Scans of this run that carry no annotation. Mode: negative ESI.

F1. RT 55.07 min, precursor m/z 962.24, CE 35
mz,intensity
793.76,18
873.79,18
879.75,14
902.19,20
925.66,34
944.90,86
953.11,100

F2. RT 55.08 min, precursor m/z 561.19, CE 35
mz,intensity
419.03,16
463.06,34
471.31,30
492.69,20
514.79,100
515.56,29
516.80,28
542.84,17
543.80,29
544.53,55

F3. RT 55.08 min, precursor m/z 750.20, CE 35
mz,intensity
403.43,53
520.09,54
613.09,75
658.03,51
703.29,100
704.01,45
713.97,44
716.23,62
719.76,82
732.60,61

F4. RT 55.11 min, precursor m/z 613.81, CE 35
mz,intensity
245.09,13
468.02,10
549.86,9
566.99,11
569.03,100
570.21,9
590.03,8
595.11,34
596.24,50
596.92,28

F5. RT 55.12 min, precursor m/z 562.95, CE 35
mz,intensity
466.36,60
471.96,32
495.04,31
500.38,27
505.39,30
516.26,59
518.59,38
544.93,100
553.39,54
554.75,24

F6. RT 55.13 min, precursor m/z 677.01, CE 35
mz,intensity
419.39,21
479.45,20
490.65,40
519.68,33
563.38,26
631.23,100
640.82,33
658.70,69
670.56,30
676.80,40

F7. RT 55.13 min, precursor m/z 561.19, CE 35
mz,intensity
315.14,18
416.13,36
497.21,16
505.51,27
514.98,100
517.09,37
517.81,23
519.24,20
542.82,90
543.91,27

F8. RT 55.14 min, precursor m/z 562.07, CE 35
mz,intensity
279.23,19
371.43,32
465.78,29
471.99,19
515.88,76
518.32,36
539.26,32
542.36,20
544.16,100
552.96,30

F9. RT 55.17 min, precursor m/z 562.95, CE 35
mz,intensity
353.27,27
419.30,48
474.81,12
503.42,17
516.58,100
518.35,30
521.32,20
531.38,67
545.24,42
553.86,25

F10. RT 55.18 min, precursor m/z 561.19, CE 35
mz,intensity
309.12,55
515.10,59
516.14,35
516.95,46
519.60,37
525.79,23
541.71,34
543.11,38
544.31,18
552.07,100

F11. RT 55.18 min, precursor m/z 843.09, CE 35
mz,intensity
586.16,33
643.53,25
654.56,24
659.50,19
716.49,92
749.12,56
794.76,64
819.37,22
824.87,100
825.78,55

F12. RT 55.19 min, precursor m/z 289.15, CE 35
mz,intensity
146.89,1
244.94,3
253.20,19
255.19,2
271.23,100

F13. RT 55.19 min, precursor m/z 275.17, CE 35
mz,intensity
165.24,1
229.23,2
231.21,6
245.03,1
254.98,4
257.21,100
259.19,5

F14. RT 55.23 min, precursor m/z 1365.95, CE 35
mz,intensity
1186.48,100
1332.76,44

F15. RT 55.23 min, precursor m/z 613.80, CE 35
mz,intensity
411.02,65
514.52,50
526.63,43
546.09,61
559.07,42
566.89,100
582.41,53
590.65,69
594.63,34
595.61,65

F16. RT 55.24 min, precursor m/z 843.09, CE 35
mz,intensity
575.21,56
583.33,39
696.94,46
698.10,100
774.76,66
776.44,44
796.77,92
799.26,59
815.40,46
819.66,71

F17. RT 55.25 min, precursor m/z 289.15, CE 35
mz,intensity
227.22,4
231.16,1
243.16,2
245.03,4
253.21,18
255.05,2
271.16,100
273.21,1

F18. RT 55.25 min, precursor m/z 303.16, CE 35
mz,intensity
186.96,4
241.03,1
257.07,1
259.08,8
267.24,5
269.01,4
285.14,100
287.13,2

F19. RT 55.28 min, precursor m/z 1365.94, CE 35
mz,intensity
1205.79,100

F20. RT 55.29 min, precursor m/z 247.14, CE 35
mz,intensity
189.20,1
203.04,2
229.21,100
231.18,3

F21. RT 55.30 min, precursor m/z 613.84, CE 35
mz,intensity
223.22,18
404.21,14
549.90,31
551.68,31
567.14,100
568.05,56
570.19,55
577.87,27
580.44,63
585.45,26

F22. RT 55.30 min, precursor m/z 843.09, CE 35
mz,intensity
769.23,100
781.17,23
796.61,28
806.99,17
822.78,17
823.89,33
824.79,98
825.73,59
827.79,13
834.47,64

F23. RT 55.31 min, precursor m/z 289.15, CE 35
mz,intensity
162.80,1
188.17,1
245.07,1
253.14,17
255.29,2
271.18,100
272.52,1
273.13,2

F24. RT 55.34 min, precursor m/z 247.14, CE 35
mz,intensity
203.37,1
204.69,1
229.17,100
231.13,1

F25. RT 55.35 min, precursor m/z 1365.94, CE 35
mz,intensity
1205.86,44
1346.98,99
1356.62,75
1365.69,100

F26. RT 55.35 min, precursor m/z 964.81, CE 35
mz,intensity
892.44,100

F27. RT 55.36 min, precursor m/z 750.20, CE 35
mz,intensity
429.34,52
578.15,40
676.68,37
714.21,50
717.32,25
719.15,60
723.56,32
732.09,39
733.12,100
750.59,25

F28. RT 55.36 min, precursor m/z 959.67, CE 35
mz,intensity
740.84,33
812.56,95
835.56,37
854.17,20
889.15,29
913.41,100
914.77,20
916.78,26
927.43,32
940.06,50

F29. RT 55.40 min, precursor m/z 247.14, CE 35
mz,intensity
203.18,2
229.13,100
231.05,3

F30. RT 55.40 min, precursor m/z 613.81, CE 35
mz,intensity
314.15,24
370.89,16
415.86,40
424.35,43
469.34,19
524.20,16
558.13,35
573.34,17
581.46,78
595.66,100

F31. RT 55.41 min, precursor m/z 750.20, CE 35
mz,intensity
469.79,34
474.67,38
562.66,29
658.34,63
679.07,33
689.07,35
695.80,100
703.55,70
722.90,35
731.85,54

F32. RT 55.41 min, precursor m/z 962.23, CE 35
mz,intensity
888.13,24
929.96,48
942.83,32
944.05,100

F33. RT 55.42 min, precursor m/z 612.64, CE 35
mz,intensity
468.12,19
478.54,41
517.89,25
521.97,35
552.08,48
566.11,22
571.31,33
593.99,100
595.46,25
604.64,23

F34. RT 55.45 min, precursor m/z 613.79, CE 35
mz,intensity
243.72,42
375.06,41
433.58,47
441.62,62
465.24,32
552.14,49
569.00,69
591.53,65
595.03,82
595.82,100

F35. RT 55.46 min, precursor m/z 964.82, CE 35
mz,intensity
745.13,13
904.96,62
908.91,85
909.60,22
928.78,14
943.51,100
946.90,80

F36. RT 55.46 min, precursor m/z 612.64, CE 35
mz,intensity
391.43,28
521.28,24
537.93,23
544.84,41
557.02,36
567.02,34
569.05,24
586.58,20
595.24,100
612.87,38

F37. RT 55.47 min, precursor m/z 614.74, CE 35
mz,intensity
349.02,19
499.82,97
538.11,19
554.21,22
569.01,100
570.80,77
571.53,22
576.61,47
596.11,34
597.57,16

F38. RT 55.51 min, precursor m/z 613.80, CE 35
mz,intensity
360.64,93
567.47,45
578.15,59
592.14,100
594.57,45
595.42,100
596.30,79
598.82,74
604.63,70
613.73,67

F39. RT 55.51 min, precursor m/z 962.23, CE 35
mz,intensity
782.59,66
793.22,73
825.78,66
871.85,28
893.79,100
915.95,28
940.01,42
943.37,48

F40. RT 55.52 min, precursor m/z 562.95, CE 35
mz,intensity
448.91,42
473.11,35
508.62,23
517.02,45
519.85,37
545.04,100
553.60,83
555.02,56
555.76,21
562.68,21

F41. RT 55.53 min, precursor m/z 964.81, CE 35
mz,intensity
588.09,22
912.22,19
947.27,100

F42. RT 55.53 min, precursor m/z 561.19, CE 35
mz,intensity
273.12,19
347.27,42
415.07,28
457.44,31
515.12,21
516.22,25
517.52,65
538.59,25
543.16,94
551.98,100

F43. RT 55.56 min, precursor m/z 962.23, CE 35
mz,intensity
650.34,71
815.87,34
905.76,25
915.43,100
918.18,15
933.15,45
943.33,27
944.98,11
953.80,7

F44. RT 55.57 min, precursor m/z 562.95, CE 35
mz,intensity
306.04,40
427.16,32
463.01,25
468.77,44
475.04,48
517.18,42
519.43,45
544.37,84
545.39,100
554.04,52

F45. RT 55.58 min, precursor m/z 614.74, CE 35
mz,intensity
467.24,86
495.13,35
519.18,29
547.02,55
568.24,67
570.28,90
571.13,34
596.10,100
597.34,57
606.28,69

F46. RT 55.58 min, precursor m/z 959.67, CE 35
mz,intensity
499.07,30
880.78,34
895.45,17
913.33,41
916.43,26
927.39,45
928.68,100
931.48,28
941.25,50
950.90,63

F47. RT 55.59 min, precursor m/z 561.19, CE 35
mz,intensity
339.50,67
342.94,100
498.93,49
503.21,75
515.08,65
516.61,53
523.19,47
524.64,97
538.20,90
551.96,98

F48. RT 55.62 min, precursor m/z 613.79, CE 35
mz,intensity
424.13,21
428.83,20
517.99,29
539.17,37
552.05,29
567.65,100
578.94,39
593.05,24
594.81,70
603.43,30

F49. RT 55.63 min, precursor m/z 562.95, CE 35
mz,intensity
359.32,35
413.11,16
481.14,33
483.00,22
500.94,15
517.34,82
538.90,14
544.85,100
546.95,41
553.84,15

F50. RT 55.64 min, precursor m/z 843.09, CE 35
mz,intensity
510.61,29
779.53,100
785.68,50
801.95,36
806.82,85
818.29,41
820.16,51
824.18,21
825.24,49
834.75,20

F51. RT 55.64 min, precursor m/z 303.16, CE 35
mz,intensity
201.12,2
241.25,3
257.00,4
258.89,4
261.16,3
262.12,1
267.27,7
269.02,3
285.28,100

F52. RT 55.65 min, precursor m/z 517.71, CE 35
mz,intensity
154.80,38
444.57,42
471.03,58
472.01,46
474.04,44
481.23,39
486.08,54
499.22,47
500.71,66
508.62,100

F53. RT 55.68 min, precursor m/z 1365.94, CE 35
mz,intensity
1106.19,58
1205.95,31
1342.82,100

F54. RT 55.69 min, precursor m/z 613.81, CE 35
mz,intensity
381.12,34
444.94,31
497.89,40
545.29,30
566.97,100
568.89,31
577.00,31
595.00,94
596.14,36
613.97,36

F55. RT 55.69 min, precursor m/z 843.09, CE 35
mz,intensity
796.83,19
813.12,66
822.99,100
823.99,35
825.26,19
834.99,72

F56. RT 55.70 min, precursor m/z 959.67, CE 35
mz,intensity
865.79,46
933.35,100
934.79,28
941.56,32

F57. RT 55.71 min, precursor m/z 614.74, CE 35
mz,intensity
515.95,57
522.12,48
547.17,44
568.18,42
568.83,63
570.21,32
596.21,100
597.17,71
604.66,40
614.99,37

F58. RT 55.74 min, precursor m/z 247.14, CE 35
mz,intensity
211.03,1
229.13,100
231.10,3

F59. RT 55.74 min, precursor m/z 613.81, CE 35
mz,intensity
423.32,14
484.12,21
497.07,17
515.44,18
567.42,31
568.98,23
576.29,11
590.47,34
595.11,81
596.21,100

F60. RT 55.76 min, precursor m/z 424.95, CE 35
mz,intensity
223.52,23
239.37,11
279.02,14
306.85,11
379.16,45
381.01,10
386.07,12
401.50,24
405.24,20
406.82,100

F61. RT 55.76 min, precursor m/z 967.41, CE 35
mz,intensity
807.35,28
903.69,100
905.32,32
949.05,76
950.26,55

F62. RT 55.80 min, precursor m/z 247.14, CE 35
mz,intensity
229.21,100
231.18,1

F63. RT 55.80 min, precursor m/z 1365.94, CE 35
mz,intensity
1205.91,100

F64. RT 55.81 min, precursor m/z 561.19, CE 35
mz,intensity
218.10,19
424.93,21
464.77,22
471.27,85
486.89,24
489.44,23
514.88,93
515.89,51
517.02,26
553.60,100

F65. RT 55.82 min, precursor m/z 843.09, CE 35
mz,intensity
370.00,56
423.28,21
703.29,15
747.53,16
780.00,39
789.05,25
807.14,50
820.23,67
824.75,100
839.91,31

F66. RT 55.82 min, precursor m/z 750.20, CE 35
mz,intensity
491.40,44
496.00,31
688.49,38
689.44,75
693.66,25
703.65,36
704.72,41
722.57,79
731.74,35
733.04,100

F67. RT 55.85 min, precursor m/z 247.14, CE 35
mz,intensity
202.97,1
229.13,100
231.18,2

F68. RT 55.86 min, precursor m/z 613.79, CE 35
mz,intensity
311.19,17
457.20,13
515.74,13
517.23,47
567.15,100
583.61,21
594.74,21
595.81,47
604.30,34
605.02,30

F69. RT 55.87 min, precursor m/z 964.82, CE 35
mz,intensity
899.44,35
906.88,69
946.89,100
950.17,44

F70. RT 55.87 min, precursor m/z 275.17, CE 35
mz,intensity
159.13,1
187.09,1
230.98,1
257.21,100
258.79,1

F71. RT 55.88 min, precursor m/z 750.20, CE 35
mz,intensity
545.81,27
609.55,24
636.01,16
665.24,22
686.12,15
691.31,57
703.29,15
704.07,12
706.20,16
731.93,100

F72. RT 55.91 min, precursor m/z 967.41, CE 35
mz,intensity
807.12,57
852.98,45
863.50,100
904.29,28
914.76,45
920.86,19
946.63,13
948.89,62
949.68,37
964.52,16

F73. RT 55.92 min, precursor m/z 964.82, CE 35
mz,intensity
814.75,27
847.93,40
890.69,33
905.14,73
928.57,71
929.52,73
937.22,77
945.80,25
952.18,58
964.74,100

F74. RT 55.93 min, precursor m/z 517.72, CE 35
mz,intensity
395.05,29
426.11,34
446.36,29
455.16,99
471.31,46
479.29,27
480.06,41
481.85,26
499.17,85
500.05,100

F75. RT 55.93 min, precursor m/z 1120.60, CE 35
mz,intensity
869.87,82
1046.37,41
1074.84,87
1093.88,26
1103.49,100

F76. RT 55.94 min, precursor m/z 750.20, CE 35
mz,intensity
399.79,23
515.84,22
562.36,58
703.78,57
704.56,26
721.38,54
722.54,48
723.52,73
732.06,100
733.07,22

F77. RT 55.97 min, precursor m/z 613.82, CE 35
mz,intensity
306.14,31
393.24,24
396.79,17
470.82,18
507.81,17
553.55,70
569.40,100
596.14,38
604.91,31
606.99,23

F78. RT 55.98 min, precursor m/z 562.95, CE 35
mz,intensity
488.64,42
497.76,34
502.45,25
517.33,100
518.54,75
544.47,45
545.46,55
547.49,51
548.96,20
554.51,30

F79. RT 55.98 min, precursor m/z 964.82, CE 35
mz,intensity
341.28,12
869.96,58
878.28,100
881.72,41
938.04,18
946.59,24
947.51,25

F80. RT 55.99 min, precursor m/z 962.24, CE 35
mz,intensity
848.66,95
864.85,43
897.98,28
915.65,71
923.71,42
933.34,100
941.09,55
942.64,78
943.59,36
946.29,45

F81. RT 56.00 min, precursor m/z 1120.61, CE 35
mz,intensity
882.94,100

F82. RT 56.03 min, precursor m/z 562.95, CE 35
mz,intensity
304.94,33
483.59,29
496.02,27
516.84,37
518.88,46
533.97,36
544.28,100
544.88,36
545.98,46
562.74,25

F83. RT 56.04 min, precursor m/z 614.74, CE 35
mz,intensity
313.09,91
467.22,46
514.94,55
542.80,67
569.08,64
571.17,64
592.38,70
596.53,100
597.33,76
614.91,63

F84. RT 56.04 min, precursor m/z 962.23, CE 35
mz,intensity
845.94,100
871.54,39
899.00,19
907.77,35
916.23,20
939.00,51

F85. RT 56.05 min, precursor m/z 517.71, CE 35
mz,intensity
357.17,16
411.24,15
456.12,17
471.64,100
472.72,14
480.31,13
482.09,53
492.66,20
497.43,14
499.28,36

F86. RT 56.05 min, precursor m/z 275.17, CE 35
mz,intensity
217.27,1
231.11,4
231.95,2
239.03,1
257.24,100
259.24,2

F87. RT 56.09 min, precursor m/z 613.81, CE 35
mz,intensity
413.65,17
479.01,26
518.36,22
566.85,21
567.54,67
569.60,43
577.71,20
594.96,100
595.84,40
613.74,30

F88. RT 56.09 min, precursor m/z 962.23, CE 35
mz,intensity
554.16,6
688.20,8
778.22,10
899.40,16
943.73,50
946.80,18
962.61,100

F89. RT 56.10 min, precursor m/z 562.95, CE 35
mz,intensity
260.03,67
401.24,45
487.44,18
498.87,27
501.28,37
505.34,21
516.76,97
544.36,32
545.26,100
554.08,21

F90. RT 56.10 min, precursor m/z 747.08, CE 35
mz,intensity
326.18,12
482.40,25
499.11,15
544.85,17
593.05,15
692.49,12
701.06,38
701.79,17
724.41,32
729.13,100

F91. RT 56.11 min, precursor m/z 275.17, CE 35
mz,intensity
169.19,1
217.08,2
228.89,3
231.16,3
239.19,2
243.04,1
257.15,100
259.28,3

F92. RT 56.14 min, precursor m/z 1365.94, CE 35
mz,intensity
1345.19,100

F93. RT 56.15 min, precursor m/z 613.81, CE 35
mz,intensity
259.21,23
469.19,20
557.62,34
567.31,60
570.14,21
574.13,20
574.84,30
575.84,39
595.41,100
604.97,38

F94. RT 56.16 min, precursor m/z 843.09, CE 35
mz,intensity
498.32,57
528.87,31
698.02,37
752.08,54
787.67,58
796.83,23
810.70,16
815.79,27
824.91,100
843.42,63

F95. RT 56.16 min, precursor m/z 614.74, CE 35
mz,intensity
285.21,40
413.05,36
517.99,27
542.63,27
568.76,76
571.14,38
571.80,32
577.75,28
586.83,91
597.19,100

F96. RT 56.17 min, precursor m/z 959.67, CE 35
mz,intensity
706.62,52
786.43,37
845.08,59
861.72,43
891.22,100
899.20,100
940.47,48
941.57,21

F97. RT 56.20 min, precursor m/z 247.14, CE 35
mz,intensity
229.13,100
231.12,2

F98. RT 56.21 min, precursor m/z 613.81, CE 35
mz,intensity
421.86,22
483.29,22
498.11,23
543.04,24
555.47,25
567.05,25
568.20,48
591.14,100
595.80,25
605.26,23

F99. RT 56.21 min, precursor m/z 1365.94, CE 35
mz,intensity
1364.98,100

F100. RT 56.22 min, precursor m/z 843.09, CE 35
mz,intensity
479.29,37
481.52,39
619.54,29
699.96,24
766.33,20
777.16,23
797.91,69
806.96,23
824.26,100
825.58,69

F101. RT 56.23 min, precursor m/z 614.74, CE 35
mz,intensity
512.07,42
526.34,63
527.55,40
535.25,33
541.58,37
551.90,33
568.26,95
570.54,100
583.47,32
597.09,94

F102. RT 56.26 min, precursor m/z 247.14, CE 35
mz,intensity
203.12,1
211.04,1
229.10,100
231.11,3

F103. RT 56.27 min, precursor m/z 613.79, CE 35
mz,intensity
467.56,27
498.24,25
517.39,40
539.11,82
544.98,40
567.99,100
586.81,25
595.24,50
595.99,27
604.36,53

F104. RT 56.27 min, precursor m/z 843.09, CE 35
mz,intensity
686.39,50
736.28,24
754.44,26
796.76,37
797.68,42
799.80,23
809.08,26
820.69,100
824.22,57

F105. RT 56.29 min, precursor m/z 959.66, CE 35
mz,intensity
661.21,16
795.34,28
820.15,85
826.93,64
870.73,48
914.18,23
941.00,100
942.24,32

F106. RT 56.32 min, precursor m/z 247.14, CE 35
mz,intensity
202.98,1
229.13,100
231.22,2

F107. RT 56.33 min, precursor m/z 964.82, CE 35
mz,intensity
826.04,49
876.04,23
892.19,23
896.25,32
906.71,28
932.19,73
946.62,100

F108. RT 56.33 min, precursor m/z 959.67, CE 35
mz,intensity
277.95,41
306.11,89
687.24,63
831.69,75
912.01,61
920.72,100

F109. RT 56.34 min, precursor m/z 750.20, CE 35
mz,intensity
565.84,16
574.30,18
688.73,15
704.04,32
706.19,21
706.81,78
728.73,18
731.99,100
741.07,39
741.89,88

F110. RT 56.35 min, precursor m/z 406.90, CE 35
mz,intensity
292.98,22
310.98,100
335.22,6
343.62,5
360.48,8
361.23,8
370.50,7
371.40,5
387.88,5
388.91,36

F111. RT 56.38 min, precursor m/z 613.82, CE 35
mz,intensity
277.21,37
357.24,29
517.33,16
530.06,33
553.45,17
568.05,51
571.13,43
594.74,15
595.79,100
599.72,14

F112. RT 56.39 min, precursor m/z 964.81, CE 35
mz,intensity
558.39,14
804.35,100
918.92,64
929.16,29
936.20,25

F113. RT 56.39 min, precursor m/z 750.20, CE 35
mz,intensity
375.00,78
691.49,19
704.15,100
705.76,22
711.71,60
727.46,50
730.62,22
733.59,62
742.66,74
745.70,32

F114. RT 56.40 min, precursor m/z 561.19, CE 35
mz,intensity
384.86,16
413.00,12
465.18,10
542.69,100

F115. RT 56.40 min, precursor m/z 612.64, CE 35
mz,intensity
344.95,30
456.40,34
565.90,35
567.06,42
567.92,33
568.83,26
590.53,71
594.14,83
603.26,40
612.87,100

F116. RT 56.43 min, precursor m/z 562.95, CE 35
mz,intensity
305.12,30
314.28,51
406.92,28
475.03,38
502.44,28
517.03,100
526.34,22
544.51,54
545.55,30
562.72,18

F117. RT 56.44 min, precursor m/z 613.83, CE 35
mz,intensity
273.29,48
369.97,58
467.12,54
480.04,37
498.23,49
546.28,53
548.31,44
566.55,59
567.21,48
596.01,100

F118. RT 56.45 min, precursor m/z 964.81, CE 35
mz,intensity
771.14,83
785.83,32
878.71,48
941.73,33
946.60,100

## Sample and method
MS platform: LTQ-FT (Thermo Fisher Scientific)
This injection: blank or medium control
Dataset: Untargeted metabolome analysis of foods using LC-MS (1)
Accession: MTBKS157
